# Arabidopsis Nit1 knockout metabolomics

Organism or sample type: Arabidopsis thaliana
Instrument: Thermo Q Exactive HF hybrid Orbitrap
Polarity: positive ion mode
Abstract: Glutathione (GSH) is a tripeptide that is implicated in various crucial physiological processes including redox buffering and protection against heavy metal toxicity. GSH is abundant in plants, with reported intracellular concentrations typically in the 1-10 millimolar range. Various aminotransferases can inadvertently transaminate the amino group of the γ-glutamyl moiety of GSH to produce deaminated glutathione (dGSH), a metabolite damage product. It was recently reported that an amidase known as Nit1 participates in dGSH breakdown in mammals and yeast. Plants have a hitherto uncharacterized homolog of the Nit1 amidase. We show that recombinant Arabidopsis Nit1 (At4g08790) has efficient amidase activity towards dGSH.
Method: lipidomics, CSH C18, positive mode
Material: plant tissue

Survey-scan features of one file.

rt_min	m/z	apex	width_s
3.51	877.4876	6.9e5	3
3.51	191.0706	4.2e5	4
3.51	810.5254	3.6e5	2
3.51	377.2846	3.3e5	3
3.51	408.7735	3.3e5	3
3.51	425.3783	2.8e5	2
3.51	614.4095	2.7e5	4
3.51	413.7837	2.7e5	3
3.51	840.5405	2.7e5	2
3.52	557.4208	3.5e6	2
3.52	764.5327	2.5e6	2
3.52	337.2741	2.2e6	2
3.52	787.4537	2.0e6	2
3.52	755.5358	1.8e6	2
3.52	304.2638	1.6e6	3
3.52	720.4981	1.4e6	2
3.52	794.5343	1.3e6	2
3.52	806.5356	1.2e6	4
3.52	156.1133	9.5e5	25
3.52	763.5159	9.3e5	3
3.52	366.2644	8.3e5	24
3.52	505.3905	8.0e5	2
3.52	800.5808	5.7e5	3
3.52	688.4989	5.4e5	2
3.52	824.5811	4.7e5	3
3.52	809.4374	4.6e5	2
3.52	787.4970	4.1e5	2
3.52	144.1749	4.1e5	8
3.52	572.3623	3.6e5	3
3.52	427.7815	3.5e5	2
3.52	184.1218	3.1e5	2
3.52	184.6236	2.9e5	2
3.52	429.7969	2.8e5	2
3.52	832.5708	1.3e6	2
3.52	757.4291	6.8e5	2
3.52	325.2208	4.5e5	4
3.52	403.7705	3.2e5	7
3.53	813.5130	2.0e6	3
3.53	312.3264	1.4e6	2
3.53	728.4876	4.4e5	4
3.53	478.1790	3.5e5	2
3.54	301.1413	2.8e6	3
3.54	413.2666	2.4e6	3
3.54	415.3574	1.0e6	3
3.54	368.4255	9.1e5	3
3.54	187.0577	5.2e5	34
3.54	483.3770	4.4e5	2
3.55	163.1330	1.6e6	20
3.55	819.4865	3.9e5	2
3.55	758.4974	3.3e5	2
3.55	770.5334	8.4e5	2
3.55	409.3791	6.7e5	2
3.55	856.6066	4.3e5	2
3.55	479.3740	4.3e5	2
3.55	461.3642	2.7e5	3
3.56	884.6016	1.0e6	2
3.56	187.6235	9.3e5	2
3.56	187.6289	6.1e5	3
3.56	187.8743	4.2e5	2
3.56	665.0135	4.2e5	2
3.57	685.4427	8.3e5	2
3.58	231.6419	2.7e6	3
3.58	335.2583	2.4e6	3
3.58	307.2270	2.0e6	3
3.58	231.6493	1.7e6	3
3.58	231.8926	1.4e6	3
3.58	567.4411	1.4e6	3
3.58	231.9000	9.0e5	3
3.58	747.5041	7.5e5	2
3.58	441.7965	3.0e5	4
3.58	840.5467	3.3e6	2
3.58	954.6158	2.4e6	3
3.58	947.5130	1.7e6	3
3.58	408.7734	1.2e6	2
3.58	494.3844	1.1e6	3
3.58	232.8805	1.1e6	3
3.58	788.5445	1.0e6	3
3.58	232.8880	6.4e5	3
3.58	233.1315	5.3e5	3
3.58	970.6127	5.3e5	2
3.58	782.5341	5.2e5	2
3.58	729.4943	4.6e5	2
3.58	754.5026	3.5e5	3
3.58	233.1387	3.3e5	3
3.58	800.5448	3.2e5	2
3.58	167.0342	3.1e5	5
3.58	820.5496	2.9e5	2
3.58	993.5105	2.8e5	3
3.59	364.3578	1.8e6	3
3.59	830.5910	4.4e5	2
3.60	812.5051	8.6e5	2
3.60	700.4933	3.3e5	2
3.60	276.1992	3.3e5	33
3.61	473.3187	6.9e5	2
3.61	794.5339	6.8e5	2
3.61	819.4883	5.2e5	3
3.61	585.4300	2.8e5	2
3.62	595.4729	3.3e6	2
3.62	789.4692	3.1e6	2
3.62	597.4135	2.4e6	3
3.62	592.4581	1.1e6	3
3.62	395.3676	9.5e5	3
3.62	796.5472	7.8e5	2
3.62	567.4205	6.7e5	3
3.62	1171.8379	4.7e5	2
3.62	812.4580	3.8e5	3
3.62	776.5229	3.6e5	2
3.62	756.5547	3.3e5	2
3.63	842.5551	1.2e6	4
3.63	841.5512	1.2e6	3
3.63	463.3788	4.7e5	2
3.63	385.3470	4.4e5	2
3.64	708.4613	2.2e6	2
3.64	806.5084	1.6e6	2
3.64	816.5396	6.7e5	2
3.64	694.5034	6.6e5	2
3.64	443.3502	6.3e5	2
3.64	325.2208	6.2e5	5
3.64	730.4426	4.5e5	2
3.64	693.5323	2.8e5	2
3.64	420.7735	3.5e5	2
3.65	413.2667	2.3e6	6
3.65	436.3426	1.8e6	5
3.65	583.4371	4.6e5	2
3.66	324.2173	2.5e6	16
3.66	545.4573	1.5e6	2
3.66	822.5142	1.2e6	2
3.66	827.4692	9.8e5	2
3.66	680.5106	9.7e5	2
3.66	790.5574	6.0e5	4
3.66	805.4876	5.9e5	3
3.66	685.4656	5.5e5	1
3.66	955.5929	4.4e5	4
3.66	849.4508	3.5e5	2
3.66	804.5398	3.4e5	3
3.66	783.4442	3.3e5	2
3.66	381.2984	2.9e5	7
3.67	383.4001	4.5e5	3
3.67	259.1478	3.0e5	6
3.67	837.4811	5.4e5	3
3.67	859.4620	2.9e5	2
3.67	479.3737	2.8e5	2
3.68	950.6365	2.8e6	2
3.68	832.5260	2.1e6	3
3.68	360.3241	1.7e6	2
3.68	788.5446	1.6e6	2
3.68	776.5241	1.2e6	3
3.68	455.3501	1.2e6	2
3.68	848.5307	1.0e6	2
3.68	874.5584	9.8e5	2
3.68	794.5325	9.5e5	2
3.68	688.4927	8.2e5	3
3.68	675.6771	6.8e5	2
3.68	853.4859	6.3e5	2
3.68	771.4454	5.4e5	2
3.68	476.3294	4.3e5	2
3.68	810.5258	4.0e5	2
3.68	811.5303	3.5e5	2
3.68	459.3031	3.0e5	2
3.68	382.3799	2.8e5	2
3.68	814.5619	2.8e5	2
3.68	492.4053	2.7e5	13
3.68	826.5954	2.7e5	3
3.69	845.5035	2.8e6	3
3.69	850.5971	2.2e6	3
3.69	840.5477	2.2e6	2
3.69	571.4369	1.3e6	2
3.69	796.5473	1.2e6	2
3.69	798.5653	1.1e6	5
3.69	571.4732	1.0e6	3
3.69	952.5992	1.0e6	2
3.69	425.8019	9.0e5	5
3.69	800.5809	8.0e5	5
3.69	800.5444	4.3e5	2
3.69	831.5033	4.0e5	2
3.69	194.1214	3.9e5	17
3.69	756.5556	3.1e5	2
3.70	957.5560	2.2e6	3
3.70	786.5735	2.1e6	2
3.70	607.4940	4.3e5	2
3.70	769.5459	3.9e5	2
3.70	337.2743	2.8e5	3
3.71	589.4836	3.3e6	2
3.71	758.4992	2.0e6	3
3.71	787.4995	1.6e6	2
3.71	805.4606	1.4e6	2
3.71	714.5082	1.3e6	2
3.71	569.4577	1.1e6	3
3.71	784.5496	1.1e6	5
3.71	763.4543	1.0e6	3
3.71	789.5104	7.0e5	2
3.71	782.5389	6.4e5	2
3.71	159.0112	5.1e5	25
3.71	191.0706	4.7e5	3
3.71	741.4723	4.3e5	3
3.71	754.5002	3.7e5	2
3.71	890.5880	3.5e5	3
3.71	824.5809	3.4e5	4
3.71	785.4366	3.1e5	2
3.71	793.4874	7.2e5	2
